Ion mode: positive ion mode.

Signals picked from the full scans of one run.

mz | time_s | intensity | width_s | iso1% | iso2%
938.614 | 968 | 1.5e1 | 3 | - | -
650.670 | 969 | 4.1e1 | 8 | 54 | -
593.591 | 969 | 3.6e1 | 5 | - | -
588.551 | 969 | 3.5e1 | 9 | - | -
662.655 | 969 | 3.5e1 | 3 | - | -
579.572 | 969 | 3.4e1 | 14 | - | -
510.506 | 969 | 3.4e1 | 19 | - | -
583.612 | 969 | 2.4e1 | 9 | - | -
445.332 | 969 | 1.9e1 | 3 | - | -
506.467 | 969 | 1.9e1 | 4 | - | -
511.501 | 969 | 1.9e1 | 6 | - | -
781.540 | 969 | 2.2e1 | 3 | - | -
811.525 | 969 | 1.9e1 | 4 | - | -
580.584 | 970 | 6.9e1 | 12 | - | -
562.545 | 970 | 4.4e1 | 5 | - | -
536.531 | 970 | 3.8e1 | 4 | - | -
508.486 | 970 | 3.0e1 | 4 | - | -
182.193 | 970 | 3.0e1 | 4 | - | -
663.670 | 970 | 2.0e1 | 5 | - | -
371.274 | 970 | 1.7e1 | 4 | - | -
608.615 | 970 | 6.2e1 | 12 | 49 | -
564.560 | 970 | 6.1e1 | 5 | 43 | -
524.525 | 970 | 5.2e1 | 10 | - | -
780.563 | 970 | 3.9e1 | 10 | - | -
638.661 | 970 | 3.6e1 | 9 | - | -
512.518 | 970 | 3.5e1 | 7 | 46 | -
628.589 | 970 | 2.6e1 | 5 | - | -
355.279 | 970 | 1.6e1 | 8 | - | -
522.512 | 971 | 2.9e1 | 7 | - | -
672.655 | 971 | 2.4e1 | 7 | - | -
589.567 | 971 | 2.2e1 | 3 | - | -
631.597 | 971 | 2.1e1 | 3 | - | -
599.419 | 971 | 4.9e1 | 7 | - | -
632.627 | 971 | 4.3e1 | 6 | - | -
577.546 | 971 | 3.6e1 | 5 | - | -
601.436 | 971 | 3.0e1 | 5 | - | -
528.432 | 971 | 1.9e1 | 4 | - | -
783.588 | 971 | 1.7e1 | 4 | - | -
552.559 | 972 | 5.7e1 | 17 | - | -
630.603 | 972 | 3.9e1 | 22 | - | -
301.292 | 972 | 2.9e1 | 3 | - | -
546.508 | 972 | 2.9e1 | 7 | - | -
567.568 | 972 | 2.9e1 | 5 | - | -
633.620 | 972 | 2.3e1 | 7 | - | -
494.470 | 972 | 2.0e1 | 13 | - | -
704.711 | 972 | 1.7e1 | 7 | - | -
651.660 | 972 | 1.6e1 | 2 | - | -
603.572 | 972 | 3.2e1 | 9 | - | -
357.263 | 972 | 3.2e1 | 13 | - | -
250.186 | 972 | 3.0e1 | 6 | - | -
614.582 | 972 | 2.9e1 | 4 | - | -
136.026 | 972 | 1.6e1 | 8 | - | -
622.635 | 973 | 5.4e1 | 28 | - | -
576.552 | 973 | 5.0e1 | 11 | - | -
804.557 | 973 | 1.7e1 | 4 | - | -
702.541 | 973 | 1.7e1 | 3 | - | -
384.350 | 973 | 1.6e1 | 5 | - | -
620.616 | 973 | 5.4e1 | 5 | - | -
662.664 | 973 | 4.2e1 | 4 | - | -
595.605 | 973 | 3.1e1 | 11 | - | -
520.483 | 973 | 2.9e1 | 12 | - | -
539.547 | 973 | 2.8e1 | 4 | - | -
584.636 | 973 | 1.8e1 | 3 | - | -
313.242 | 974 | 3.6e1 | 7 | - | -
581.600 | 974 | 2.6e1 | 6 | - | -
704.699 | 974 | 2.4e1 | 2 | - | -
782.583 | 974 | 2.4e1 | 9 | - | -
112.089 | 974 | 2.3e1 | 12 | - | -
680.705 | 974 | 2.2e1 | 5 | - | -
103.960 | 974 | 2.2e1 | 6 | - | -
624.650 | 974 | 3.4e1 | 6 | - | -
937.597 | 974 | 3.0e1 | 7 | - | -
715.207 | 974 | 2.0e1 | 9 | - | -
573.523 | 974 | 1.7e1 | 4 | - | -
568.582 | 975 | 5.2e1 | 18 | - | -
648.656 | 975 | 4.5e1 | 9 | - | -
565.550 | 975 | 3.3e1 | 9 | - | -
605.591 | 975 | 3.1e1 | 26 | - | -
341.937 | 975 | 3.0e1 | 13 | - | -
555.571 | 975 | 2.5e1 | 4 | - | -
609.618 | 975 | 2.2e1 | 3 | - | -
688.674 | 975 | 2.2e1 | 4 | - | -
284.301 | 975 | 2.0e1 | 4 | - | -
217.112 | 975 | 1.8e1 | 5 | - | -
596.618 | 975 | 5.5e1 | 18 | - | -
184.994 | 975 | 4.8e1 | 6 | - | -
548.522 | 975 | 3.5e1 | 14 | - | -
674.663 | 975 | 3.0e1 | 8 | - | -
520.490 | 975 | 2.8e1 | 4 | - | -
508.497 | 975 | 2.4e1 | 12 | - | -
521.493 | 975 | 2.0e1 | 6 | - | -
525.521 | 975 | 2.0e1 | 4 | - | -
182.976 | 976 | 6.1e1 | 3 | - | -
553.555 | 976 | 2.6e1 | 8 | - | -
643.612 | 976 | 1.8e1 | 5 | - | -
602.572 | 976 | 4.3e1 | 7 | - | -
562.541 | 976 | 4.2e1 | 3 | - | -
588.555 | 976 | 4.0e1 | 14 | - | -
537.531 | 976 | 2.5e1 | 6 | - | -
634.146 | 976 | 2.2e1 | 4 | - | -
663.464 | 976 | 2.0e1 | 3 | - | -
626.557 | 976 | 1.8e1 | 6 | - | -
105.959 | 976 | 1.7e1 | 7 | - | -
587.553 | 976 | 1.7e1 | 4 | - | -
406.338 | 977 | 4.9e1 | 14 | - | -
494.819 | 977 | 1.9e1 | 5 | - | -
557.477 | 977 | 1.7e1 | 5 | - | -
618.603 | 977 | 5.2e1 | 28 | - | -
554.574 | 977 | 4.3e1 | 11 | - | -
182.193 | 977 | 3.4e1 | 5 | - | -
664.671 | 977 | 2.7e1 | 8 | - | -
560.517 | 977 | 2.6e1 | 5 | - | -
647.650 | 977 | 2.2e1 | 4 | - | -
338.352 | 978 | 7.1e1 | 4 | - | -
620.622 | 978 | 6.2e1 | 8 | - | -
652.675 | 978 | 2.9e1 | 9 | - | -
600.550 | 978 | 2.6e1 | 5 | - | -
443.336 | 978 | 2.3e1 | 6 | - | -
186.961 | 978 | 2.1e1 | 3 | - | -
550.543 | 978 | 4.8e1 | 15 | - | -
610.632 | 978 | 4.8e1 | 9 | - | -
526.542 | 978 | 3.9e1 | 11 | - | -
656.600 | 978 | 3.5e1 | 6 | - | -
512.517 | 978 | 2.9e1 | 4 | - | -
678.687 | 978 | 2.1e1 | 4 | - | -
513.520 | 978 | 1.6e1 | 6 | - | -
142.993 | 978 | 1.5e1 | 12 | - | -
564.551 | 979 | 5.2e1 | 6 | - | -
536.527 | 979 | 3.9e1 | 7 | - | -
780.560 | 979 | 3.4e1 | 4 | - | -
549.519 | 979 | 2.3e1 | 7 | - | -
633.629 | 979 | 2.3e1 | 4 | - | -
542.572 | 979 | 2.2e1 | 8 | - | -
589.554 | 979 | 1.9e1 | 5 | - | -
631.603 | 979 | 1.6e1 | 5 | - | -
648.652 | 979 | 3.8e1 | 12 | - | -
569.583 | 979 | 3.2e1 | 7 | - | -
591.578 | 979 | 2.8e1 | 4 | - | -
670.631 | 979 | 2.4e1 | 5 | - | -
453.795 | 979 | 2.1e1 | 12 | - | -
811.502 | 979 | 1.6e1 | 7 | - | -
182.977 | 980 | 5.0e1 | 4 | - | -
602.580 | 980 | 3.8e1 | 7 | - | -
565.560 | 980 | 3.1e1 | 9 | - | -
672.646 | 980 | 2.3e1 | 3 | - | -
484.385 | 980 | 2.0e1 | 3 | - | -
538.539 | 980 | 4.9e1 | 27 | - | -
401.298 | 980 | 3.2e1 | 10 | - | -
595.605 | 980 | 2.8e1 | 4 | - | -
551.548 | 980 | 2.7e1 | 6 | - | -
570.607 | 980 | 1.9e1 | 5 | - | -
705.522 | 980 | 1.8e1 | 5 | - | -
704.708 | 980 | 1.8e1 | 3 | - | -
715.192 | 980 | 1.8e1 | 4 | - | -
136.027 | 980 | 1.6e1 | 11 | - | -
592.584 | 981 | 6.0e1 | 10 | - | -
664.682 | 981 | 3.0e1 | 5 | - | -
102.130 | 981 | 2.4e1 | 13 | - | -
684.644 | 981 | 2.2e1 | 7 | - | -
553.564 | 981 | 2.5e1 | 5 | - | -
563.540 | 981 | 2.5e1 | 3 | - | -
146.985 | 982 | 4.6e1 | 30 | - | -
540.555 | 982 | 4.3e1 | 6 | 46 | -
632.617 | 982 | 4.0e1 | 6 | - | -
688.676 | 982 | 2.2e1 | 6 | - | -
523.499 | 982 | 2.1e1 | 8 | - | -
608.623 | 982 | 5.6e1 | 7 | - | -
143.967 | 982 | 3.9e1 | 9 | - | -
614.565 | 982 | 3.3e1 | 11 | - | -
223.998 | 982 | 2.9e1 | 3 | - | -
510.511 | 982 | 2.8e1 | 4 | - | -
638.670 | 982 | 2.7e1 | 5 | - | -
615.567 | 982 | 2.5e1 | 5 | - | -
635.647 | 982 | 2.5e1 | 11 | - | -
678.697 | 982 | 2.4e1 | 6 | - | -
506.479 | 982 | 1.9e1 | 6 | - | -
552.549 | 983 | 5.2e1 | 7 | - | -
677.683 | 983 | 2.0e1 | 7 | - | -
341.263 | 983 | 1.9e1 | 4 | - | -
661.667 | 983 | 1.7e1 | 4 | - | -
576.557 | 983 | 5.0e1 | 11 | - | -
604.596 | 983 | 4.4e1 | 2 | - | -
610.646 | 983 | 3.3e1 | 3 | - | -
649.641 | 983 | 2.3e1 | 3 | - | -
498.510 | 983 | 2.2e1 | 9 | - | -
554.565 | 984 | 4.1e1 | 4 | - | -
597.620 | 984 | 2.4e1 | 10 | - | -
688.684 | 984 | 2.0e1 | 6 | - | -
537.522 | 984 | 2.0e1 | 11 | - | -
704.711 | 984 | 1.8e1 | 4 | - | -
634.630 | 985 | 4.3e1 | 15 | - | -
591.569 | 985 | 2.9e1 | 5 | - | -
526.535 | 985 | 2.8e1 | 6 | - | -
489.352 | 985 | 2.2e1 | 5 | - | -
546.515 | 985 | 2.1e1 | 6 | - | -
561.515 | 985 | 1.9e1 | 3 | - | -
415.307 | 985 | 1.7e1 | 4 | - | -
602.570 | 985 | 3.5e1 | 5 | - | -
556.589 | 985 | 2.3e1 | 10 | - | -
570.597 | 985 | 1.6e1 | 4 | - | -
616.589 | 986 | 3.7e1 | 16 | - | -
588.559 | 986 | 3.1e1 | 5 | - | -
401.294 | 986 | 2.8e1 | 5 | - | -
607.610 | 986 | 3.6e1 | 9 | - | -
595.599 | 986 | 3.0e1 | 3 | - | -
646.639 | 986 | 3.0e1 | 3 | - | -
494.476 | 986 | 2.3e1 | 4 | - | -
646.632 | 987 | 3.8e1 | 8 | 61 | -
534.503 | 987 | 2.8e1 | 13 | - | -
141.001 | 987 | 2.6e1 | 7 | - | -
339.358 | 987 | 2.3e1 | 4 | - | -
937.604 | 987 | 2.0e1 | 4 | - | -
645.616 | 987 | 1.6e1 | 5 | - | -
141.968 | 987 | 7.1e1 | 3 | - | -
540.553 | 987 | 3.7e1 | 10 | - | -
630.607 | 987 | 2.9e1 | 8 | - | -
522.509 | 987 | 2.8e1 | 8 | - | -
413.277 | 987 | 2.7e1 | 4 | - | -
554.574 | 988 | 4.3e1 | 7 | - | -
526.546 | 988 | 3.0e1 | 4 | - | -
658.631 | 988 | 2.8e1 | 9 | - | -
569.589 | 988 | 2.3e1 | 8 | - | -
558.499 | 988 | 2.0e1 | 6 | - | -
186.984 | 988 | 1.6e1 | 9 | - | -
146.989 | 988 | 3.8e1 | 6 | - | -
636.648 | 988 | 3.8e1 | 7 | 46 | -
453.781 | 988 | 1.9e1 | 4 | - | -
102.077 | 988 | 1.8e1 | 5 | - | -
552.557 | 989 | 5.4e1 | 26 | - | -
620.618 | 989 | 5.2e1 | 7 | - | -
638.656 | 989 | 2.8e1 | 5 | - | -
663.484 | 989 | 2.3e1 | 4 | - | -
341.269 | 989 | 1.6e1 | 4 | - | -
141.964 | 989 | 7.1e1 | 8 | - | -
813.523 | 989 | 6.1e1 | 4 | - | -
567.573 | 989 | 2.9e1 | 7 | - | -
547.494 | 989 | 2.2e1 | 8 | - | -
546.505 | 989 | 2.2e1 | 5 | - | -
751.521 | 989 | 2.1e1 | 8 | - | -
525.511 | 989 | 2.0e1 | 6 | - | -
809.573 | 989 | 1.8e1 | 3 | - | -
494.811 | 989 | 1.7e1 | 4 | - | -
706.521 | 989 | 1.7e1 | 4 | - | -
704.729 | 989 | 1.6e1 | 4 | - | -
705.526 | 990 | 3.2e1 | 4 | - | -
143.964 | 990 | 2.6e1 | 15 | - | -
563.531 | 990 | 2.5e1 | 4 | - | -
613.186 | 990 | 2.4e1 | 5 | - | -
577.558 | 990 | 2.1e1 | 7 | - | -
542.570 | 990 | 1.8e1 | 17 | - | -
473.359 | 990 | 1.6e1 | 5 | - | -
632.622 | 990 | 3.9e1 | 4 | - | -
182.980 | 990 | 3.1e1 | 7 | - | -
217.111 | 990 | 2.6e1 | 12 | - | -
556.471 | 990 | 2.5e1 | 4 | - | -
937.612 | 990 | 2.1e1 | 4 | - | -
243.893 | 990 | 2.0e1 | 10 | - | -
182.195 | 991 | 4.3e1 | 20 | - | -
424.375 | 991 | 1.6e1 | 6 | - | -
590.569 | 991 | 5.1e1 | 8 | 41 | -
661.502 | 991 | 3.1e1 | 5 | - | -
611.196 | 992 | 6.5e1 | 9 | - | -
401.291 | 992 | 4.1e1 | 6 | - | -
602.572 | 992 | 3.1e1 | 11 | - | -
526.533 | 992 | 2.9e1 | 12 | - | -
705.541 | 992 | 2.7e1 | 4 | - | -
621.611 | 992 | 2.6e1 | 7 | - | -
558.503 | 992 | 2.2e1 | 10 | - | -
638.223 | 992 | 1.8e1 | 6 | - | -
566.566 | 992 | 5.8e1 | 10 | - | -
624.206 | 992 | 4.9e1 | 9 | 51 | 39
604.589 | 992 | 4.1e1 | 7 | - | -
579.572 | 992 | 4.1e1 | 10 | - | -
548.523 | 992 | 3.7e1 | 7 | - | -
656.554 | 992 | 3.2e1 | 5 | - | -
522.500 | 992 | 3.1e1 | 3 | - | -
595.602 | 992 | 2.9e1 | 5 | - | -
633.619 | 992 | 2.3e1 | 11 | - | -
523.507 | 992 | 2.1e1 | 7 | - | -
520.499 | 992 | 1.9e1 | 12 | - | -
663.462 | 992 | 1.9e1 | 4 | - | -
763.532 | 992 | 1.8e1 | 4 | - | -
668.625 | 992 | 1.7e1 | 4 | - | -
406.338 | 993 | 4.3e1 | 11 | - | -
581.589 | 993 | 3.1e1 | 8 | - | -
593.584 | 993 | 3.1e1 | 7 | - | -
586.543 | 993 | 2.6e1 | 6 | - | -
671.600 | 993 | 1.6e1 | 7 | - | -
574.542 | 993 | 3.9e1 | 10 | - | -
146.985 | 993 | 3.8e1 | 5 | - | -
617.469 | 993 | 3.3e1 | 5 | - | -
560.525 | 993 | 3.0e1 | 10 | - | -
399.321 | 993 | 2.6e1 | 9 | - | -
565.556 | 993 | 2.5e1 | 5 | - | -
498.514 | 993 | 2.0e1 | 4 | - | -
937.585 | 993 | 1.6e1 | 3 | - | -
250.182 | 993 | 1.6e1 | 5 | - | -
566.575 | 994 | 4.3e1 | 11 | - | -
536.521 | 994 | 3.5e1 | 9 | - | -
103.960 | 994 | 2.9e1 | 24 | - | -
677.685 | 994 | 2.0e1 | 3 | - | -
443.331 | 994 | 2.0e1 | 5 | - | -
535.498 | 994 | 2.0e1 | 8 | - | -
473.348 | 994 | 1.9e1 | 5 | - | -
631.597 | 994 | 1.7e1 | 4 | - | -
612.197 | 994 | 3.9e1 | 7 | - | -
445.328 | 994 | 3.1e1 | 15 | - | -
664.675 | 994 | 2.1e1 | 4 | - | -
575.427 | 994 | 1.8e1 | 5 | - | -
680.717 | 994 | 1.6e1 | 6 | - | -
619.604 | 995 | 3.0e1 | 7 | - | -
473.358 | 995 | 2.2e1 | 2 | - | -
273.171 | 995 | 2.1e1 | 6 | - | -
608.605 | 995 | 5.0e1 | 5 | - | -
406.333 | 995 | 4.1e1 | 4 | - | -
534.502 | 995 | 2.3e1 | 4 | - | -
691.520 | 995 | 1.9e1 | 8 | - | -
597.619 | 995 | 1.7e1 | 3 | - | -
355.291 | 995 | 1.6e1 | 6 | - | -
576.555 | 996 | 3.6e1 | 13 | - | -
487.369 | 996 | 3.0e1 | 9 | - | -
494.466 | 996 | 2.1e1 | 7 | - | -
649.653 | 996 | 2.1e1 | 5 | - | -
586.537 | 996 | 2.0e1 | 4 | - | -
521.480 | 996 | 1.7e1 | 8 | - | -
658.618 | 997 | 3.0e1 | 3 | - | -
568.475 | 997 | 3.0e1 | 4 | - | -
532.482 | 997 | 2.1e1 | 11 | - | -
580.592 | 997 | 4.9e1 | 2 | - | -
510.505 | 997 | 3.2e1 | 5 | - | -
579.571 | 997 | 2.8e1 | 10 | - | -
217.110 | 997 | 2.8e1 | 4 | - | -
529.427 | 997 | 2.8e1 | 8 | - | -
588.561 | 997 | 2.7e1 | 5 | - | -
642.602 | 997 | 2.2e1 | 4 | - | -
539.534 | 997 | 2.0e1 | 5 | - | -
112.088 | 997 | 1.7e1 | 4 | - | -
596.621 | 998 | 4.1e1 | 5 | - | -
146.986 | 998 | 3.8e1 | 8 | - | -
582.602 | 998 | 3.7e1 | 7 | - | -
385.298 | 998 | 2.8e1 | 4 | - | -
597.639 | 998 | 2.2e1 | 4 | - | -
629.582 | 998 | 2.2e1 | 5 | - | -
632.620 | 998 | 4.3e1 | 9 | - | -
357.268 | 998 | 3.9e1 | 27 | 29 | -
441.357 | 998 | 3.0e1 | 6 | - | -
523.495 | 998 | 2.4e1 | 4 | - | -
567.572 | 998 | 2.2e1 | 7 | - | -
170.103 | 998 | 1.8e1 | 2 | - | -
555.577 | 998 | 1.7e1 | 5 | - | -
715.202 | 998 | 1.6e1 | 4 | - | -
540.553 | 999 | 3.2e1 | 12 | - | -
485.381 | 999 | 2.8e1 | 6 | - | -
526.432 | 999 | 1.8e1 | 6 | - | -
604.582 | 999 | 5.4e1 | 9 | - | -
580.584 | 999 | 4.9e1 | 4 | - | -
620.626 | 999 | 3.7e1 | 5 | - | -
443.349 | 999 | 2.7e1 | 4 | - | -
553.567 | 999 | 2.3e1 | 7 | - | -
672.642 | 999 | 2.2e1 | 6 | - | -
437.353 | 1000 | 2.3e1 | 5 | - | -
599.528 | 1000 | 1.8e1 | 7 | - | -
598.549 | 1000 | 1.6e1 | 5 | - | -
415.286 | 1000 | 6.1e1 | 4 | - | -
397.332 | 1000 | 1.9e1 | 4 | - | -
429.252 | 1001 | 7.3e1 | 4 | - | -
401.294 | 1001 | 4.1e1 | 10 | - | -
261.148 | 1001 | 3.5e1 | 5 | - | -
656.610 | 1001 | 2.3e1 | 9 | - | -
570.600 | 1001 | 1.7e1 | 10 | - | -
520.281 | 1001 | 1.6e1 | 4 | - | -
783.587 | 1001 | 5.7e1 | 3 | - | -
550.542 | 1001 | 4.5e1 | 4 | - | -
596.612 | 1001 | 3.9e1 | 9 | - | -
536.524 | 1001 | 3.5e1 | 6 | - | -
399.312 | 1002 | 2.7e1 | 5 | - | -
591.570 | 1002 | 2.6e1 | 4 | - | -
341.278 | 1002 | 2.0e1 | 4 | - | -
570.484 | 1002 | 1.6e1 | 3 | - | -
634.625 | 1002 | 3.6e1 | 4 | - | -
635.643 | 1002 | 2.0e1 | 6 | - | -
534.516 | 1003 | 2.2e1 | 6 | - | -
637.645 | 1003 | 2.1e1 | 5 | - | -
509.485 | 1003 | 1.8e1 | 6 | - | -
707.492 | 1003 | 1.6e1 | 6 | - | -
341.273 | 1003 | 2.7e1 | 3 | - | -
581.587 | 1003 | 2.6e1 | 7 | - | -
484.397 | 1003 | 1.8e1 | 6 | - | -
607.604 | 1004 | 3.0e1 | 13 | - | -
508.489 | 1004 | 2.1e1 | 6 | - | -
649.662 | 1004 | 1.6e1 | 5 | - | -
714.605 | 1004 | 1.6e1 | 5 | - | -
313.240 | 1004 | 3.3e1 | 25 | - | -
660.641 | 1004 | 3.1e1 | 4 | - | -
605.591 | 1004 | 2.4e1 | 4 | - | -
580.592 | 1005 | 4.8e1 | 8 | - | -
636.649 | 1005 | 3.7e1 | 8 | - | -
602.563 | 1005 | 3.5e1 | 5 | - | -
522.506 | 1005 | 3.3e1 | 11 | - | -
631.585 | 1005 | 2.6e1 | 6 | - | -
